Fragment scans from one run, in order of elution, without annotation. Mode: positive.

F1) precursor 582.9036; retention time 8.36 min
| m/z | rel. int. |
|---|---|
| 115.1114 | 2 |
| 117.0913 | 1 |
| 173.1534 | 4 |
| 185.1320 | 1 |
| 311.2191 | 1 |
| 369.2607 | 2 |
| 371.2391 | 2 |
| 387.2713 | 1 |
| 427.3010 | 1 |
| 429.2827 | 2 |
| 430.2869 | 1 |
| 487.3232 | 1 |
| 505.3315 | 1 |
| 543.3838 | 1 |
| 563.3720 | 1 |
| 582.9034 | 100 |

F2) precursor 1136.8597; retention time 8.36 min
| m/z | rel. int. |
|---|---|
| 101.0956 | 4 |
| 115.0751 | 4 |
| 115.1113 | 40 |
| 116.1151 | 3 |
| 117.0910 | 21 |
| 118.0963 | 2 |
| 157.1226 | 3 |
| 159.1371 | 5 |
| 173.1529 | 100 |
| 174.1565 | 10 |
| 175.1322 | 12 |
| 189.1467 | 3 |
| 231.1943 | 31 |
| 232.1987 | 4 |
| 233.1743 | 8 |
| 234.1748 | 2 |
| 249.2029 | 3 |
| 289.2357 | 5 |
| 291.2144 | 2 |
| 405.3220 | 3 |
| 1119.8330 | 2 |
| 1136.8584 | 44 |

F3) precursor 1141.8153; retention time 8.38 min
| m/z | rel. int. |
|---|---|
| 115.1114 | 4 |
| 116.1153 | 1 |
| 117.0908 | 3 |
| 173.1538 | 10 |
| 174.1564 | 2 |
| 175.1304 | 2 |
| 175.1581 | 1 |
| 231.1952 | 5 |
| 232.2005 | 1 |
| 291.2139 | 1 |
| 407.2959 | 1 |
| 476.3347 | 1 |
| 477.2105 | 1 |
| 477.3589 | 1 |
| 481.2623 | 1 |
| 663.4465 | 1 |
| 685.4339 | 1 |
| 1136.8582 | 1 |
| 1137.8586 | 4 |
| 1138.8684 | 4 |
| 1139.8589 | 2 |
| 1141.8156 | 100 |

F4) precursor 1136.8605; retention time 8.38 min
| m/z | rel. int. |
|---|---|
| 97.1026 | 4 |
| 99.0827 | 4 |
| 115.1111 | 43 |
| 116.1123 | 4 |
| 117.0913 | 27 |
| 118.0955 | 3 |
| 157.1196 | 3 |
| 173.1531 | 100 |
| 174.1556 | 9 |
| 175.1331 | 15 |
| 191.1655 | 5 |
| 217.1795 | 3 |
| 231.1946 | 33 |
| 232.1988 | 4 |
| 233.1750 | 14 |
| 249.2031 | 3 |
| 289.2372 | 12 |
| 291.2132 | 5 |
| 292.2172 | 3 |
| 309.2277 | 5 |
| 405.3232 | 4 |
| 1136.8568 | 57 |

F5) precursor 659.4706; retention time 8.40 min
| m/z | rel. int. |
|---|---|
| 107.0840 | 38 |
| 115.0753 | 31 |
| 117.0921 | 33 |
| 125.0913 | 35 |
| 157.1220 | 100 |
| 158.1257 | 31 |
| 180.1190 | 31 |
| 189.1068 | 35 |
| 223.0956 | 43 |
| 227.1228 | 55 |
| 228.1342 | 37 |
| 233.1781 | 44 |
| 309.2758 | 78 |
| 369.2248 | 37 |
| 371.2392 | 31 |
| 401.2238 | 44 |
| 481.3304 | 34 |
| 487.2776 | 35 |
| 495.2654 | 77 |
| 551.3324 | 61 |
| 607.3893 | 55 |
| 657.4368 | 39 |

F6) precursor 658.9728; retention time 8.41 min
| m/z | rel. int. |
|---|---|
| 115.0752 | 29 |
| 117.0888 | 66 |
| 123.0799 | 25 |
| 125.0956 | 28 |
| 142.9384 | 31 |
| 157.1216 | 100 |
| 171.1040 | 26 |
| 175.1331 | 34 |
| 189.1110 | 49 |
| 189.1647 | 33 |
| 235.1629 | 30 |
| 309.2774 | 79 |
| 313.2793 | 25 |
| 317.1737 | 36 |
| 353.2228 | 31 |
| 354.2355 | 31 |
| 360.3221 | 28 |
| 369.2412 | 25 |
| 405.2254 | 26 |
| 469.3195 | 26 |
| 551.3239 | 43 |
| 657.4638 | 32 |

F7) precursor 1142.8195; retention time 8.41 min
| m/z | rel. int. |
|---|---|
| 148.0827 | 4 |
| 152.0100 | 5 |
| 156.0385 | 4 |
| 173.1519 | 8 |
| 174.1584 | 9 |
| 177.1328 | 4 |
| 231.1920 | 5 |
| 235.1049 | 5 |
| 339.1192 | 4 |
| 378.2189 | 5 |
| 477.2416 | 7 |
| 477.3194 | 7 |
| 479.3776 | 7 |
| 485.2576 | 4 |
| 633.4269 | 5 |
| 713.4161 | 4 |
| 812.8437 | 4 |
| 820.0475 | 5 |
| 892.1379 | 6 |
| 1138.8590 | 8 |
| 1139.8256 | 4 |
| 1142.8173 | 100 |

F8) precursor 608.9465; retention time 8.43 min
| m/z | rel. int. |
|---|---|
| 115.0754 | 15 |
| 117.0907 | 77 |
| 121.0646 | 17 |
| 173.1533 | 52 |
| 174.1557 | 20 |
| 231.1942 | 26 |
| 232.1990 | 19 |
| 233.1773 | 22 |
| 255.2278 | 19 |
| 283.2621 | 100 |
| 308.2476 | 22 |
| 309.2752 | 29 |
| 311.2980 | 33 |
| 369.2621 | 18 |
| 411.4232 | 16 |
| 427.2971 | 19 |
| 429.2841 | 17 |
| 445.3147 | 17 |
| 485.3511 | 17 |
| 605.4435 | 24 |
| 606.6700 | 17 |
| 607.4379 | 22 |

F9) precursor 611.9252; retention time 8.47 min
| m/z | rel. int. |
|---|---|
| 115.1116 | 3 |
| 173.1528 | 6 |
| 174.1565 | 1 |
| 231.1971 | 2 |
| 283.2619 | 1 |
| 289.2369 | 1 |
| 311.2186 | 2 |
| 313.1945 | 1 |
| 369.2637 | 1 |
| 371.2381 | 3 |
| 387.2693 | 1 |
| 388.2755 | 1 |
| 389.2521 | 1 |
| 427.3013 | 1 |
| 429.2826 | 3 |
| 445.3125 | 2 |
| 447.2917 | 1 |
| 485.3461 | 1 |
| 503.3538 | 1 |
| 543.3881 | 1 |
| 601.4273 | 2 |
| 611.9261 | 100 |

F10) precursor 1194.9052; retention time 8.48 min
| m/z | rel. int. |
|---|---|
| 115.0770 | 7 |
| 115.1117 | 29 |
| 117.0913 | 18 |
| 157.1237 | 8 |
| 159.1379 | 5 |
| 173.1538 | 100 |
| 174.1555 | 12 |
| 175.1335 | 19 |
| 191.1609 | 5 |
| 231.1953 | 42 |
| 232.1986 | 7 |
| 233.1728 | 9 |
| 251.1798 | 4 |
| 289.2364 | 13 |
| 291.2153 | 5 |
| 309.2323 | 4 |
| 347.2788 | 6 |
| 349.2588 | 4 |
| 533.3845 | 14 |
| 534.3808 | 6 |
| 1177.8846 | 5 |
| 1194.9014 | 69 |

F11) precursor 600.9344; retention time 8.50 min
| m/z | rel. int. |
|---|---|
| 115.0750 | 11 |
| 115.1113 | 54 |
| 117.0910 | 63 |
| 173.1529 | 100 |
| 175.1326 | 21 |
| 231.1965 | 25 |
| 233.1731 | 17 |
| 255.1551 | 9 |
| 311.2198 | 27 |
| 345.2031 | 9 |
| 369.2618 | 21 |
| 371.2390 | 31 |
| 387.2704 | 23 |
| 427.3012 | 25 |
| 429.2831 | 41 |
| 445.3160 | 15 |
| 485.3463 | 13 |
| 486.3415 | 12 |
| 487.3223 | 23 |
| 543.3873 | 12 |
| 545.3563 | 9 |
| 561.3953 | 13 |

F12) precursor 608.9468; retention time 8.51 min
| m/z | rel. int. |
|---|---|
| 115.1119 | 39 |
| 117.0910 | 37 |
| 173.1536 | 100 |
| 174.1574 | 17 |
| 175.1327 | 16 |
| 231.1950 | 21 |
| 233.1745 | 19 |
| 311.2193 | 14 |
| 313.1992 | 6 |
| 369.2621 | 14 |
| 371.2400 | 14 |
| 387.2696 | 8 |
| 389.2498 | 7 |
| 427.3016 | 10 |
| 429.2827 | 18 |
| 445.3141 | 11 |
| 485.3463 | 7 |
| 487.3229 | 9 |
| 543.3875 | 9 |
| 561.4025 | 7 |
| 563.3795 | 9 |
| 601.4272 | 8 |

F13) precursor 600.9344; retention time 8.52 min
| m/z | rel. int. |
|---|---|
| 115.1119 | 54 |
| 117.0908 | 72 |
| 173.1527 | 100 |
| 174.1570 | 21 |
| 175.1325 | 29 |
| 231.1957 | 15 |
| 233.1733 | 32 |
| 311.2189 | 32 |
| 313.2008 | 20 |
| 369.2577 | 46 |
| 370.2678 | 12 |
| 371.2388 | 44 |
| 387.2702 | 22 |
| 427.3035 | 13 |
| 429.2830 | 41 |
| 445.3134 | 21 |
| 485.3459 | 24 |
| 487.3226 | 15 |
| 503.3542 | 16 |
| 543.3851 | 29 |
| 545.3702 | 19 |
| 561.3990 | 23 |

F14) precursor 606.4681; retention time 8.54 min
| m/z | rel. int. |
|---|---|
| 115.0751 | 11 |
| 115.1120 | 43 |
| 117.0905 | 59 |
| 173.1531 | 100 |
| 174.1582 | 12 |
| 175.1326 | 22 |
| 231.1952 | 39 |
| 233.1742 | 31 |
| 234.1740 | 11 |
| 289.2351 | 7 |
| 311.2196 | 12 |
| 313.2008 | 8 |
| 349.2600 | 10 |
| 369.2613 | 16 |
| 371.2393 | 16 |
| 387.2682 | 14 |
| 427.3035 | 12 |
| 429.2803 | 19 |
| 445.3140 | 8 |
| 447.2934 | 8 |
| 487.3205 | 12 |
| 601.4303 | 9 |

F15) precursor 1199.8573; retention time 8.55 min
| m/z | rel. int. |
|---|---|
| 115.1108 | 5 |
| 115.1351 | 1 |
| 116.1124 | 2 |
| 117.0900 | 6 |
| 145.1025 | 1 |
| 161.1343 | 1 |
| 169.9321 | 1 |
| 173.1524 | 11 |
| 174.1553 | 3 |
| 175.1334 | 2 |
| 231.1951 | 4 |
| 232.1792 | 1 |
| 232.1979 | 1 |
| 233.1729 | 2 |
| 289.2304 | 2 |
| 367.2654 | 1 |
| 679.4061 | 1 |
| 1194.9022 | 1 |
| 1195.9023 | 6 |
| 1196.9082 | 7 |
| 1197.9086 | 3 |
| 1199.8567 | 100 |

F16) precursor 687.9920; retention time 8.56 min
| m/z | rel. int. |
|---|---|
| 97.0634 | 23 |
| 99.0804 | 42 |
| 115.0747 | 44 |
| 157.1217 | 100 |
| 213.1080 | 24 |
| 215.1633 | 49 |
| 227.1204 | 41 |
| 233.1743 | 26 |
| 234.1784 | 29 |
| 269.1314 | 23 |
| 271.1156 | 35 |
| 282.7162 | 21 |
| 308.1705 | 25 |
| 371.2372 | 26 |
| 385.2134 | 25 |
| 403.2078 | 21 |
| 411.3582 | 24 |
| 429.2086 | 23 |
| 429.2809 | 37 |
| 505.3419 | 23 |
| 685.4422 | 69 |
| 686.4456 | 43 |

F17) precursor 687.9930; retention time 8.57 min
| m/z | rel. int. |
|---|---|
| 96.0888 | 24 |
| 101.0945 | 35 |
| 127.0395 | 25 |
| 157.1225 | 100 |
| 168.0294 | 26 |
| 185.1138 | 27 |
| 213.1147 | 30 |
| 215.1652 | 29 |
| 227.1314 | 31 |
| 233.1773 | 47 |
| 255.1553 | 31 |
| 309.2728 | 42 |
| 371.2429 | 28 |
| 416.2314 | 41 |
| 429.2749 | 30 |
| 487.3304 | 29 |
| 527.3515 | 29 |
| 545.3542 | 31 |
| 611.4201 | 40 |
| 680.4521 | 33 |
| 685.4384 | 79 |
| 686.4318 | 60 |

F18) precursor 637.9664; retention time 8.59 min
| m/z | rel. int. |
|---|---|
| 115.1078 | 24 |
| 117.0911 | 31 |
| 173.1529 | 44 |
| 174.1572 | 22 |
| 175.1314 | 19 |
| 231.1914 | 13 |
| 233.1749 | 27 |
| 255.1570 | 18 |
| 281.2440 | 17 |
| 283.2626 | 100 |
| 284.2656 | 14 |
| 309.2772 | 48 |
| 310.2819 | 14 |
| 311.2943 | 33 |
| 369.2561 | 21 |
| 371.2394 | 23 |
| 427.2969 | 14 |
| 428.3095 | 12 |
| 445.3053 | 13 |
| 545.3655 | 13 |
| 634.4515 | 13 |
| 635.4548 | 19 |

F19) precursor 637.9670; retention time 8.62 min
| m/z | rel. int. |
|---|---|
| 115.1126 | 39 |
| 116.1138 | 10 |
| 117.0903 | 45 |
| 173.1530 | 100 |
| 174.1584 | 12 |
| 175.1316 | 20 |
| 231.1943 | 28 |
| 233.1736 | 18 |
| 283.2632 | 24 |
| 284.2676 | 9 |
| 289.2375 | 10 |
| 309.2776 | 24 |
| 311.2205 | 23 |
| 369.2614 | 14 |
| 371.2420 | 16 |
| 387.2667 | 12 |
| 427.3047 | 13 |
| 429.2823 | 14 |
| 445.3150 | 13 |
| 487.3286 | 10 |
| 563.3786 | 14 |
| 621.4211 | 13 |

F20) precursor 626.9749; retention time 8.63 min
| m/z | rel. int. |
|---|---|
| 97.0638 | 9 |
| 115.1115 | 39 |
| 117.0906 | 29 |
| 118.0947 | 12 |
| 173.1537 | 100 |
| 174.1566 | 8 |
| 175.1322 | 15 |
| 197.0819 | 10 |
| 231.1960 | 23 |
| 233.1748 | 21 |
| 291.1534 | 10 |
| 311.2199 | 10 |
| 369.2596 | 18 |
| 371.2386 | 7 |
| 387.2749 | 24 |
| 429.2822 | 14 |
| 485.3456 | 8 |
| 487.3216 | 11 |
| 503.3587 | 8 |
| 543.3901 | 7 |
| 545.3646 | 8 |
| 601.4241 | 10 |

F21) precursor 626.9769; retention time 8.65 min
| m/z | rel. int. |
|---|---|
| 115.0778 | 7 |
| 115.1114 | 56 |
| 117.0914 | 66 |
| 118.0957 | 8 |
| 173.1534 | 100 |
| 174.1596 | 17 |
| 175.1327 | 14 |
| 231.1947 | 30 |
| 233.1739 | 26 |
| 255.1570 | 9 |
| 311.2160 | 20 |
| 347.2828 | 8 |
| 369.2610 | 16 |
| 370.2664 | 10 |
| 371.2443 | 21 |
| 387.2748 | 15 |
| 429.2857 | 22 |
| 445.3154 | 8 |
| 485.3438 | 8 |
| 487.3210 | 13 |
| 543.3874 | 8 |
| 601.4316 | 12 |

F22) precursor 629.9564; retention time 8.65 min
| m/z | rel. int. |
|---|---|
| 115.1117 | 42 |
| 117.0913 | 56 |
| 118.0954 | 12 |
| 173.1535 | 100 |
| 174.1575 | 20 |
| 175.1331 | 14 |
| 231.1950 | 44 |
| 233.1729 | 24 |
| 311.2200 | 38 |
| 369.2598 | 34 |
| 371.2404 | 41 |
| 387.2726 | 28 |
| 427.3025 | 20 |
| 429.2823 | 41 |
| 445.3189 | 14 |
| 485.3438 | 17 |
| 487.3249 | 21 |
| 543.3856 | 19 |
| 545.3719 | 14 |
| 561.3964 | 21 |
| 601.4283 | 13 |
| 619.4396 | 13 |

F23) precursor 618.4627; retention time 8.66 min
| m/z | rel. int. |
|---|---|
| 117.0910 | 38 |
| 125.9943 | 36 |
| 235.2000 | 37 |
| 253.2031 | 37 |
| 309.1805 | 39 |
| 331.0020 | 37 |
| 333.1687 | 77 |
| 334.1745 | 45 |
| 335.1833 | 84 |
| 393.9709 | 54 |
| 397.2179 | 58 |
| 412.3649 | 46 |
| 413.9857 | 49 |
| 415.9706 | 42 |
| 455.9973 | 44 |
| 477.9903 | 58 |
| 539.9512 | 37 |
| 540.0044 | 100 |
| 558.0153 | 37 |
| 559.5164 | 40 |
| 560.5190 | 55 |
| 615.4313 | 65 |

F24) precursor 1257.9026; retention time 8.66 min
| m/z | rel. int. |
|---|---|
| 99.0819 | 1 |
| 115.1120 | 7 |
| 116.1150 | 2 |
| 117.0895 | 2 |
| 118.0951 | 1 |
| 157.1229 | 1 |
| 159.1374 | 1 |
| 173.1533 | 17 |
| 174.1564 | 5 |
| 175.1326 | 2 |
| 231.1951 | 3 |
| 233.1766 | 1 |
| 234.1749 | 1 |
| 284.0947 | 1 |
| 289.2380 | 3 |
| 291.2160 | 1 |
| 772.3857 | 1 |
| 1252.9338 | 3 |
| 1253.9473 | 4 |
| 1254.9548 | 6 |
| 1255.9531 | 2 |
| 1257.9038 | 100 |

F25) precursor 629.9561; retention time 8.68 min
| m/z | rel. int. |
|---|---|
| 115.0744 | 9 |
| 115.1123 | 56 |
| 117.0911 | 57 |
| 118.0934 | 10 |
| 157.1219 | 10 |
| 173.1535 | 100 |
| 174.1573 | 18 |
| 175.1335 | 18 |
| 231.1964 | 22 |
| 233.1748 | 21 |
| 255.1540 | 10 |
| 311.2192 | 25 |
| 369.2601 | 27 |
| 371.2408 | 24 |
| 387.2694 | 16 |
| 427.3019 | 12 |
| 429.2833 | 31 |
| 485.3473 | 10 |
| 487.3244 | 21 |
| 543.3899 | 22 |
| 601.4268 | 12 |
| 619.4373 | 9 |

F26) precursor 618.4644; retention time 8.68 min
| m/z | rel. int. |
|---|---|
| 115.0751 | 22 |
| 117.0906 | 36 |
| 118.0965 | 23 |
| 197.0795 | 25 |
| 211.1322 | 18 |
| 251.1285 | 18 |
| 260.1678 | 19 |
| 333.1650 | 71 |
| 334.1674 | 28 |
| 335.1341 | 18 |
| 335.1808 | 43 |
| 345.1718 | 18 |
| 356.1952 | 18 |
| 393.9777 | 29 |
| 411.3611 | 31 |
| 412.3579 | 21 |
| 415.9702 | 18 |
| 475.9954 | 40 |
| 540.0065 | 100 |
| 559.5158 | 38 |
| 615.4215 | 26 |
| 616.5825 | 20 |

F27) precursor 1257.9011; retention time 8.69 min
| m/z | rel. int. |
|---|---|
| 101.0945 | 1 |
| 115.0776 | 1 |
| 115.1119 | 5 |
| 116.1153 | 2 |
| 117.0901 | 2 |
| 118.0950 | 2 |
| 157.1208 | 2 |
| 173.1536 | 11 |
| 174.1588 | 2 |
| 175.1322 | 3 |
| 231.1947 | 5 |
| 232.1988 | 2 |
| 233.1746 | 1 |
| 289.2344 | 2 |
| 348.2809 | 1 |
| 355.1549 | 1 |
| 406.3295 | 1 |
| 1252.9486 | 4 |
| 1253.9470 | 6 |
| 1254.9486 | 7 |
| 1255.9562 | 3 |
| 1257.9006 | 100 |

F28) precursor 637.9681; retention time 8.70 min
| m/z | rel. int. |
|---|---|
| 115.1116 | 47 |
| 117.0905 | 43 |
| 173.1536 | 100 |
| 174.1569 | 14 |
| 175.1326 | 12 |
| 185.1323 | 8 |
| 231.1951 | 22 |
| 233.1743 | 15 |
| 283.2622 | 9 |
| 311.2196 | 14 |
| 313.1995 | 7 |
| 369.2611 | 16 |
| 371.2400 | 15 |
| 387.2712 | 10 |
| 427.3013 | 10 |
| 429.2828 | 17 |
| 445.3133 | 11 |
| 485.3436 | 10 |
| 487.3219 | 8 |
| 505.3312 | 8 |
| 543.3886 | 9 |
| 621.4198 | 9 |

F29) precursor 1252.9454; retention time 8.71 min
| m/z | rel. int. |
|---|---|
| 115.1116 | 36 |
| 117.0910 | 22 |
| 136.1022 | 7 |
| 161.0168 | 8 |
| 169.0351 | 6 |
| 173.1538 | 100 |
| 174.1564 | 10 |
| 175.1311 | 19 |
| 189.1456 | 8 |
| 217.1819 | 7 |
| 231.1961 | 30 |
| 233.1771 | 19 |
| 249.2080 | 7 |
| 289.2354 | 19 |
| 349.2558 | 9 |
| 539.4249 | 7 |
| 548.3746 | 8 |
| 599.4476 | 8 |
| 659.4459 | 8 |
| 772.4720 | 7 |
| 1249.8406 | 7 |
| 1252.9480 | 54 |

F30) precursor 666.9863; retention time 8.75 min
| m/z | rel. int. |
|---|---|
| 115.1115 | 35 |
| 117.0908 | 37 |
| 173.1523 | 100 |
| 174.1566 | 13 |
| 175.1326 | 33 |
| 231.1948 | 39 |
| 233.1734 | 21 |
| 283.2648 | 12 |
| 309.2782 | 30 |
| 310.2837 | 19 |
| 311.2234 | 12 |
| 311.2930 | 36 |
| 369.2618 | 13 |
| 371.2367 | 31 |
| 389.2464 | 12 |
| 427.2962 | 13 |
| 429.2835 | 30 |
| 487.3251 | 15 |
| 563.3735 | 14 |
| 601.4239 | 14 |
| 664.6147 | 20 |
| 665.4752 | 14 |

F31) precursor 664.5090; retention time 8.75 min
| m/z | rel. int. |
|---|---|
| 115.1120 | 36 |
| 117.0912 | 36 |
| 118.0935 | 13 |
| 173.1525 | 100 |
| 175.1331 | 17 |
| 231.1914 | 26 |
| 233.1728 | 35 |
| 283.2618 | 15 |
| 289.2341 | 10 |
| 309.2784 | 62 |
| 310.2815 | 11 |
| 311.2193 | 11 |
| 311.2941 | 31 |
| 349.2547 | 11 |
| 371.2381 | 22 |
| 372.2454 | 12 |
| 387.2691 | 17 |
| 429.2822 | 30 |
| 445.3109 | 11 |
| 485.3446 | 11 |
| 543.3812 | 12 |
| 661.4593 | 19 |

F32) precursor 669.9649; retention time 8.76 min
| m/z | rel. int. |
|---|---|
| 115.1111 | 3 |
| 117.0906 | 3 |
| 173.1526 | 7 |
| 174.1590 | 2 |
| 231.1948 | 7 |
| 233.1745 | 2 |
| 315.1577 | 2 |
| 369.2580 | 3 |
| 371.2397 | 2 |
| 387.2706 | 2 |
| 411.3622 | 2 |
| 427.3014 | 3 |
| 429.2837 | 5 |
| 445.3116 | 2 |
| 485.3416 | 2 |
| 543.3900 | 2 |
| 544.3885 | 2 |
| 601.4286 | 2 |
| 602.4314 | 2 |
| 603.4105 | 2 |
| 621.4158 | 3 |
| 669.9663 | 100 |

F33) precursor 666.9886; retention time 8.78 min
| m/z | rel. int. |
|---|---|
| 115.1119 | 42 |
| 117.0913 | 33 |
| 173.1536 | 100 |
| 174.1562 | 9 |
| 175.1322 | 14 |
| 231.1960 | 32 |
| 233.1746 | 19 |
| 289.2377 | 12 |
| 311.2192 | 11 |
| 311.2917 | 7 |
| 313.1969 | 7 |
| 369.2620 | 13 |
| 371.2405 | 14 |
| 387.2690 | 7 |
| 427.3026 | 9 |
| 429.2831 | 14 |
| 445.3133 | 9 |
| 485.3468 | 7 |
| 487.3243 | 8 |
| 543.3882 | 7 |
| 561.3992 | 7 |
| 659.4723 | 7 |

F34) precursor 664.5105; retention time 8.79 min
| m/z | rel. int. |
|---|---|
| 115.0740 | 6 |
| 115.1117 | 37 |
| 117.0913 | 42 |
| 173.1532 | 100 |
| 174.1567 | 10 |
| 175.1319 | 19 |
| 231.1952 | 31 |
| 232.1996 | 7 |
| 233.1740 | 29 |
| 289.2368 | 7 |
| 291.2166 | 7 |
| 309.2791 | 13 |
| 311.2178 | 8 |
| 311.2935 | 9 |
| 313.1962 | 6 |
| 369.2608 | 9 |
| 371.2412 | 12 |
| 387.2695 | 7 |
| 427.3005 | 8 |
| 429.2826 | 13 |
| 487.3237 | 8 |
| 543.3892 | 6 |

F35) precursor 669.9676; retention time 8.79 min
| m/z | rel. int. |
|---|---|
| 115.1118 | 2 |
| 117.0910 | 2 |
| 173.1538 | 6 |
| 174.1565 | 1 |
| 185.1336 | 1 |
| 214.1541 | 1 |
| 231.1953 | 3 |
| 311.2195 | 1 |
| 313.1968 | 1 |
| 369.2605 | 2 |
| 371.2405 | 1 |
| 387.2709 | 1 |
| 427.3022 | 1 |
| 429.2823 | 2 |
| 430.2820 | 1 |
| 445.3157 | 1 |
| 485.3434 | 1 |
| 487.3248 | 1 |
| 503.3527 | 1 |
| 543.3864 | 1 |
| 621.4187 | 1 |
| 669.9678 | 100 |

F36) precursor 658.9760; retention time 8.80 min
| m/z | rel. int. |
|---|---|
| 115.1117 | 55 |
| 116.1180 | 8 |
| 117.0908 | 37 |
| 173.1537 | 100 |
| 174.1570 | 14 |
| 175.1330 | 13 |
| 231.1965 | 20 |
| 233.1751 | 18 |
| 311.2197 | 15 |
| 313.1966 | 7 |
| 369.2606 | 18 |
| 371.2403 | 20 |
| 387.2725 | 14 |
| 427.3013 | 14 |
| 429.2804 | 20 |
| 445.3129 | 9 |
| 485.3438 | 13 |
| 487.3236 | 13 |
| 543.3854 | 13 |
| 561.3942 | 7 |
| 601.4242 | 6 |
| 619.4355 | 8 |

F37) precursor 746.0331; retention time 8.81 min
| m/z | rel. int. |
|---|---|
| 115.0773 | 32 |
| 117.0901 | 31 |
| 123.0424 | 15 |
| 157.1210 | 100 |
| 158.1262 | 17 |
| 175.1324 | 20 |
| 215.1616 | 12 |
| 233.1739 | 28 |
| 261.1449 | 14 |
| 274.2015 | 12 |
| 295.1890 | 24 |
| 353.2292 | 18 |
| 371.2388 | 15 |
| 429.2774 | 15 |
| 469.3117 | 14 |
| 488.3070 | 20 |
| 543.3575 | 13 |
| 669.4603 | 27 |
| 669.9652 | 25 |
| 680.4603 | 16 |
| 743.5267 | 14 |
| 744.1496 | 14 |

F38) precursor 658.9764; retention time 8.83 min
| m/z | rel. int. |
|---|---|
| 115.1121 | 36 |
| 117.0906 | 75 |
| 173.1532 | 100 |
| 174.1563 | 17 |
| 175.1317 | 24 |
| 231.1957 | 26 |
| 233.1748 | 21 |
| 255.1561 | 13 |
| 311.2189 | 20 |
| 329.2294 | 7 |
| 369.2593 | 18 |
| 371.2389 | 20 |
| 387.2713 | 12 |
| 427.3040 | 12 |
| 429.2815 | 23 |
| 445.3126 | 12 |
| 485.3461 | 10 |
| 487.3224 | 12 |
| 503.3538 | 10 |
| 543.3851 | 15 |
| 601.4274 | 9 |
| 619.4335 | 13 |

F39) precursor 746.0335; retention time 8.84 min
| m/z | rel. int. |
|---|---|
| 97.0696 | 19 |
| 115.0744 | 18 |
| 117.0929 | 22 |
| 157.1224 | 100 |
| 158.1213 | 16 |
| 175.1330 | 13 |
| 215.1627 | 34 |
| 235.1597 | 16 |
| 274.2090 | 16 |
| 291.2122 | 15 |
| 303.7048 | 13 |
| 313.2011 | 16 |
| 353.2311 | 14 |
| 371.2383 | 38 |
| 429.2793 | 20 |
| 487.3236 | 14 |
| 661.4578 | 13 |
| 669.4693 | 30 |
| 669.9614 | 36 |
| 670.4760 | 15 |
| 737.4919 | 19 |
| 743.5249 | 13 |

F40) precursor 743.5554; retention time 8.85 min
| m/z | rel. int. |
|---|---|
| 99.0822 | 17 |
| 115.0734 | 30 |
| 117.0910 | 16 |
| 157.1226 | 100 |
| 158.1262 | 15 |
| 215.1627 | 39 |
| 233.1690 | 29 |
| 237.1450 | 16 |
| 255.1586 | 14 |
| 291.2162 | 24 |
| 313.1567 | 12 |
| 371.2327 | 14 |
| 385.1791 | 15 |
| 411.2632 | 14 |
| 449.2381 | 14 |
| 485.2957 | 17 |
| 487.3113 | 16 |
| 669.4634 | 15 |
| 669.9532 | 16 |
| 670.4548 | 16 |
| 741.4962 | 16 |
| 741.5666 | 18 |

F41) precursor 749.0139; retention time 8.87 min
| m/z | rel. int. |
|---|---|
| 139.0745 | 5 |
| 157.1215 | 24 |
| 209.1167 | 5 |
| 215.1708 | 5 |
| 225.1808 | 6 |
| 283.2608 | 6 |
| 295.1823 | 7 |
| 347.1828 | 6 |
| 353.2248 | 7 |
| 371.2359 | 7 |
| 443.2809 | 6 |
| 505.3418 | 6 |
| 545.3717 | 6 |
| 563.3748 | 8 |
| 631.4330 | 6 |
| 661.4359 | 6 |
| 669.3953 | 9 |
| 669.4702 | 20 |
| 669.9711 | 12 |
| 670.4673 | 7 |
| 745.5181 | 19 |
| 749.0132 | 100 |

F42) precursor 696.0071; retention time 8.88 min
| m/z | rel. int. |
|---|---|
| 115.1081 | 52 |
| 117.0898 | 24 |
| 127.0729 | 18 |
| 145.1031 | 18 |
| 173.1533 | 100 |
| 185.1296 | 17 |
| 213.1131 | 17 |
| 231.1935 | 36 |
| 233.1679 | 23 |
| 255.2301 | 20 |
| 317.2021 | 20 |
| 359.2195 | 19 |
| 371.2366 | 21 |
| 387.2689 | 17 |
| 415.1940 | 21 |
| 485.3389 | 20 |
| 487.3250 | 32 |
| 545.3753 | 24 |
| 677.4622 | 20 |
| 692.5041 | 25 |
| 693.5026 | 48 |
| 694.4922 | 20 |

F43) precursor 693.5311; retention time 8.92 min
| m/z | rel. int. |
|---|---|
| 115.0759 | 7 |
| 115.1112 | 33 |
| 117.0911 | 43 |
| 173.1533 | 100 |
| 174.1582 | 14 |
| 175.1324 | 16 |
| 231.1951 | 35 |
| 233.1740 | 23 |
| 255.1547 | 7 |
| 289.2360 | 8 |
| 291.2144 | 8 |
| 311.2192 | 8 |
| 347.2786 | 10 |
| 369.2603 | 11 |
| 371.2399 | 15 |
| 379.2444 | 8 |
| 387.2728 | 7 |
| 427.2994 | 7 |
| 429.2814 | 13 |
| 445.3087 | 7 |
| 679.4605 | 11 |
| 691.5339 | 7 |

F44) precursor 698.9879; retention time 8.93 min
| m/z | rel. int. |
|---|---|
| 115.1120 | 4 |
| 117.0912 | 2 |
| 173.1536 | 8 |
| 174.1572 | 1 |
| 214.1530 | 1 |
| 231.1957 | 3 |
| 233.1739 | 1 |
| 289.2344 | 1 |
| 311.2164 | 2 |
| 313.1974 | 1 |
| 369.2573 | 2 |
| 371.2398 | 3 |
| 372.2461 | 1 |
| 387.2701 | 1 |
| 427.3001 | 2 |
| 429.2807 | 2 |
| 445.3127 | 1 |
| 485.3431 | 1 |
| 487.3228 | 2 |
| 543.3912 | 1 |
| 679.4565 | 2 |
| 698.9886 | 100 |

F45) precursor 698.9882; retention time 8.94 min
| m/z | rel. int. |
|---|---|
| 115.1116 | 3 |
| 117.0900 | 1 |
| 173.1532 | 8 |
| 174.1560 | 1 |
| 185.1339 | 2 |
| 214.1547 | 1 |
| 231.1957 | 3 |
| 289.2361 | 1 |
| 311.2208 | 2 |
| 313.2011 | 1 |
| 369.2621 | 1 |
| 371.2374 | 2 |
| 387.2713 | 2 |
| 427.3018 | 1 |
| 429.2829 | 2 |
| 430.2858 | 1 |
| 445.3148 | 1 |
| 487.3233 | 1 |
| 543.3894 | 1 |
| 601.4297 | 1 |
| 679.4601 | 1 |
| 698.9892 | 100 |

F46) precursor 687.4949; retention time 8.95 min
| m/z | rel. int. |
|---|---|
| 115.0765 | 13 |
| 115.1117 | 38 |
| 117.0913 | 51 |
| 173.1530 | 100 |
| 174.1580 | 19 |
| 175.1306 | 15 |
| 231.1957 | 17 |
| 233.1763 | 32 |
| 311.2215 | 21 |
| 313.2040 | 12 |
| 369.2621 | 24 |
| 371.2411 | 36 |
| 387.2678 | 12 |
| 403.2455 | 12 |
| 427.3026 | 14 |
| 429.2831 | 21 |
| 487.3293 | 13 |
| 503.3578 | 19 |
| 601.4325 | 13 |
| 685.4445 | 13 |
| 685.5255 | 32 |
| 687.4985 | 11 |

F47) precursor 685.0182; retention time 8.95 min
| m/z | rel. int. |
|---|---|
| 115.0781 | 9 |
| 115.1119 | 43 |
| 117.0911 | 56 |
| 173.1530 | 100 |
| 174.1575 | 11 |
| 175.1085 | 11 |
| 175.1327 | 31 |
| 231.1941 | 40 |
| 233.1753 | 47 |
| 249.2076 | 10 |
| 311.2173 | 15 |
| 313.1998 | 13 |
| 369.2578 | 9 |
| 371.2406 | 23 |
| 401.2282 | 12 |
| 403.2400 | 9 |
| 427.3020 | 17 |
| 429.2795 | 27 |
| 445.3158 | 15 |
| 485.3444 | 12 |
| 561.3979 | 11 |
| 683.4858 | 11 |

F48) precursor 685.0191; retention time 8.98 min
| m/z | rel. int. |
|---|---|
| 115.0750 | 13 |
| 115.1122 | 45 |
| 117.0902 | 42 |
| 173.1533 | 100 |
| 174.1565 | 11 |
| 175.1343 | 20 |
| 231.1954 | 27 |
| 233.1737 | 19 |
| 291.2164 | 9 |
| 311.2171 | 9 |
| 313.2000 | 7 |
| 369.2627 | 11 |
| 371.2414 | 16 |
| 387.2740 | 11 |
| 401.2278 | 8 |
| 429.2783 | 24 |
| 445.3134 | 9 |
| 487.3224 | 9 |
| 543.3856 | 14 |
| 544.3887 | 9 |
| 601.4303 | 7 |
| 659.4711 | 10 |

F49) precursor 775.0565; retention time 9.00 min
| m/z | rel. int. |
|---|---|
| 115.0738 | 17 |
| 117.0878 | 18 |
| 157.1224 | 100 |
| 158.1276 | 21 |
| 173.1510 | 13 |
| 215.1656 | 42 |
| 233.1740 | 22 |
| 291.2165 | 18 |
| 295.1924 | 17 |
| 350.2297 | 18 |
| 353.2309 | 16 |
| 371.2409 | 30 |
| 429.2823 | 38 |
| 430.2818 | 15 |
| 470.3111 | 14 |
| 487.3223 | 18 |
| 505.3328 | 14 |
| 585.3987 | 22 |
| 698.4926 | 18 |
| 698.9792 | 23 |
| 737.4897 | 14 |
| 773.5457 | 24 |

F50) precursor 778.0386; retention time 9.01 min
| m/z | rel. int. |
|---|---|
| 115.0803 | 4 |
| 157.1231 | 21 |
| 158.1293 | 7 |
| 159.1362 | 5 |
| 215.1617 | 14 |
| 235.1573 | 5 |
| 271.1154 | 5 |
| 283.2629 | 6 |
| 349.1944 | 6 |
| 353.2314 | 4 |
| 371.2399 | 8 |
| 389.2456 | 5 |
| 425.2230 | 6 |
| 429.2856 | 5 |
| 545.3765 | 5 |
| 635.4549 | 5 |
| 698.4971 | 30 |
| 698.9902 | 32 |
| 699.4896 | 13 |
| 775.5652 | 10 |
| 776.4801 | 5 |
| 778.0364 | 100 |

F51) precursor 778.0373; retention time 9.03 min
| m/z | rel. int. |
|---|---|
| 117.0729 | 11 |
| 157.1218 | 18 |
| 159.1425 | 11 |
| 206.1386 | 17 |
| 235.1631 | 12 |
| 261.1709 | 13 |
| 354.2938 | 12 |
| 372.2450 | 13 |
| 387.0972 | 11 |
| 429.2863 | 16 |
| 491.2975 | 12 |
| 527.3707 | 16 |
| 532.4638 | 13 |
| 585.4045 | 16 |
| 644.4288 | 12 |
| 698.4922 | 23 |
| 698.9773 | 14 |
| 699.4969 | 17 |
| 701.4641 | 12 |
| 775.4188 | 12 |
| 775.5336 | 21 |
| 778.0385 | 100 |

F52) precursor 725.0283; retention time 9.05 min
| m/z | rel. int. |
|---|---|
| 87.0436 | 22 |
| 117.0899 | 37 |
| 158.9651 | 16 |
| 173.1539 | 100 |
| 174.1569 | 16 |
| 231.1971 | 19 |
| 233.1744 | 43 |
| 289.2330 | 30 |
| 313.1618 | 21 |
| 369.2696 | 23 |
| 370.2606 | 17 |
| 371.2427 | 17 |
| 427.2994 | 17 |
| 438.2881 | 22 |
| 487.3298 | 23 |
| 554.3752 | 20 |
| 561.4061 | 18 |
| 601.4344 | 19 |
| 612.4183 | 18 |
| 641.4415 | 19 |
| 679.4602 | 21 |
| 722.5967 | 25 |

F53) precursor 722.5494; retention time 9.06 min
| m/z | rel. int. |
|---|---|
| 115.1109 | 31 |
| 117.0903 | 41 |
| 137.1286 | 11 |
| 173.1526 | 100 |
| 175.1301 | 24 |
| 185.1340 | 15 |
| 191.1649 | 14 |
| 231.1952 | 32 |
| 233.1752 | 23 |
| 347.2801 | 12 |
| 371.2393 | 15 |
| 429.2797 | 23 |
| 445.3086 | 15 |
| 447.2879 | 16 |
| 503.3477 | 12 |
| 545.3710 | 19 |
| 554.3813 | 11 |
| 563.3727 | 12 |
| 601.4166 | 11 |
| 719.4968 | 13 |
| 719.5382 | 13 |
| 720.5372 | 13 |

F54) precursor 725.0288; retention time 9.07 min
| m/z | rel. int. |
|---|---|
| 99.0792 | 13 |
| 115.1110 | 54 |
| 117.0911 | 42 |
| 173.1535 | 100 |
| 174.1556 | 19 |
| 175.1319 | 32 |
| 214.1512 | 12 |
| 231.1956 | 74 |
| 233.1731 | 31 |
| 289.2346 | 18 |
| 291.2157 | 15 |
| 311.2168 | 15 |
| 369.2614 | 16 |
| 370.2656 | 12 |
| 371.2429 | 16 |
| 387.2733 | 16 |
| 429.2806 | 27 |
| 445.3172 | 20 |
| 485.3430 | 17 |
| 487.3258 | 19 |
| 601.4243 | 14 |
| 619.4337 | 15 |

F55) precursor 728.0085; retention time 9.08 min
| m/z | rel. int. |
|---|---|
| 115.1109 | 5 |
| 117.0893 | 3 |
| 173.1530 | 9 |
| 174.1568 | 2 |
| 175.1339 | 2 |
| 185.1318 | 2 |
| 214.1523 | 2 |
| 231.1957 | 5 |
| 243.1729 | 1 |
| 255.1564 | 2 |
| 311.2197 | 3 |
| 312.2253 | 2 |
| 369.2632 | 3 |
| 371.2377 | 2 |
| 427.3033 | 2 |
| 429.2807 | 4 |
| 445.3127 | 2 |
| 485.3428 | 3 |
| 487.3228 | 2 |
| 543.3856 | 2 |
| 619.4328 | 1 |
| 728.0084 | 100 |

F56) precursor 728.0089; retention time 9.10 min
| m/z | rel. int. |
|---|---|
| 115.1120 | 4 |
| 117.0911 | 2 |
| 173.1534 | 11 |
| 174.1560 | 1 |
| 185.1336 | 1 |
| 214.1535 | 2 |
| 231.1947 | 3 |
| 243.1764 | 2 |
| 311.2183 | 1 |
| 313.1966 | 1 |
| 369.2599 | 2 |
| 371.2411 | 2 |
| 387.2721 | 1 |
| 427.3014 | 1 |
| 429.2817 | 2 |
| 445.3121 | 1 |
| 485.3468 | 1 |
| 487.3220 | 1 |
| 503.3587 | 1 |
| 621.4184 | 1 |
| 679.4607 | 1 |
| 728.0090 | 100 |

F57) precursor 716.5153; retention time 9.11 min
| m/z | rel. int. |
|---|---|
| 101.0940 | 13 |
| 115.0755 | 13 |
| 115.1114 | 39 |
| 117.0907 | 45 |
| 173.1526 | 100 |
| 174.1562 | 20 |
| 175.1311 | 28 |
| 231.1947 | 45 |
| 232.1933 | 13 |
| 233.1723 | 27 |
| 311.2216 | 15 |
| 369.2598 | 13 |
| 371.2367 | 22 |
| 372.2449 | 15 |
| 387.2692 | 11 |
| 388.2763 | 11 |
| 427.3017 | 18 |
| 429.2811 | 16 |
| 445.3177 | 12 |
| 487.3229 | 11 |
| 543.3862 | 18 |
| 659.4771 | 11 |

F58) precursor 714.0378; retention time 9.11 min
| m/z | rel. int. |
|---|---|
| 115.0736 | 8 |
| 115.1113 | 48 |
| 117.0906 | 48 |
| 118.0936 | 8 |
| 173.1535 | 100 |
| 174.1568 | 12 |
| 175.1319 | 25 |
| 231.1953 | 24 |
| 233.1744 | 27 |
| 255.1618 | 8 |
| 289.2390 | 13 |
| 311.2186 | 12 |
| 313.1955 | 8 |
| 369.2577 | 14 |
| 371.2357 | 14 |
| 387.2750 | 9 |
| 427.3038 | 10 |
| 429.2822 | 22 |
| 485.3467 | 13 |
| 487.3249 | 13 |
| 545.3612 | 7 |
| 601.4199 | 7 |

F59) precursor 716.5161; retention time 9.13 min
| m/z | rel. int. |
|---|---|
| 115.0753 | 10 |
| 115.1111 | 50 |
| 117.0911 | 37 |
| 173.1526 | 100 |
| 174.1574 | 8 |
| 175.1333 | 14 |
| 231.1936 | 34 |
| 233.1748 | 26 |
| 311.2157 | 19 |
| 369.2592 | 22 |
| 371.2375 | 15 |
| 387.2699 | 7 |
| 427.3011 | 10 |
| 429.2829 | 21 |
| 443.2929 | 7 |
| 445.3145 | 11 |
| 487.3215 | 12 |
| 503.3617 | 9 |
| 543.3834 | 14 |
| 545.3621 | 9 |
| 561.3954 | 7 |
| 601.4323 | 12 |

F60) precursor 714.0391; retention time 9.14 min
| m/z | rel. int. |
|---|---|
| 101.0966 | 9 |
| 115.0742 | 8 |
| 115.1115 | 45 |
| 117.0912 | 57 |
| 173.1531 | 100 |
| 174.1588 | 14 |
| 175.1306 | 11 |
| 231.1944 | 35 |
| 232.2001 | 7 |
| 233.1737 | 47 |
| 311.2191 | 11 |
| 313.1999 | 8 |
| 369.2590 | 14 |
| 371.2403 | 26 |
| 387.2724 | 15 |
| 427.3043 | 8 |
| 429.2840 | 19 |
| 445.3120 | 10 |
| 485.3388 | 9 |
| 486.3445 | 8 |
| 487.3240 | 9 |
| 659.4694 | 10 |

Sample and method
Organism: Homo sapiens
Mass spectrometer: maXis
Preparation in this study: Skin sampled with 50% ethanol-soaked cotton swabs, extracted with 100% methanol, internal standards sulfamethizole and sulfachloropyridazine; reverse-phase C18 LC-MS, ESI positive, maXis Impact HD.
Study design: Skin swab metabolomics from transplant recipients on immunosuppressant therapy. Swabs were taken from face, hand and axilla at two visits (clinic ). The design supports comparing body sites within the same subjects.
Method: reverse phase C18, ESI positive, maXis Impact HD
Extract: methanol 100%
Side: Right
Time: lab visit
Treatment: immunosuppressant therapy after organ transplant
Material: face skin swab
Clinical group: transplant recipients, chronic illness
Study: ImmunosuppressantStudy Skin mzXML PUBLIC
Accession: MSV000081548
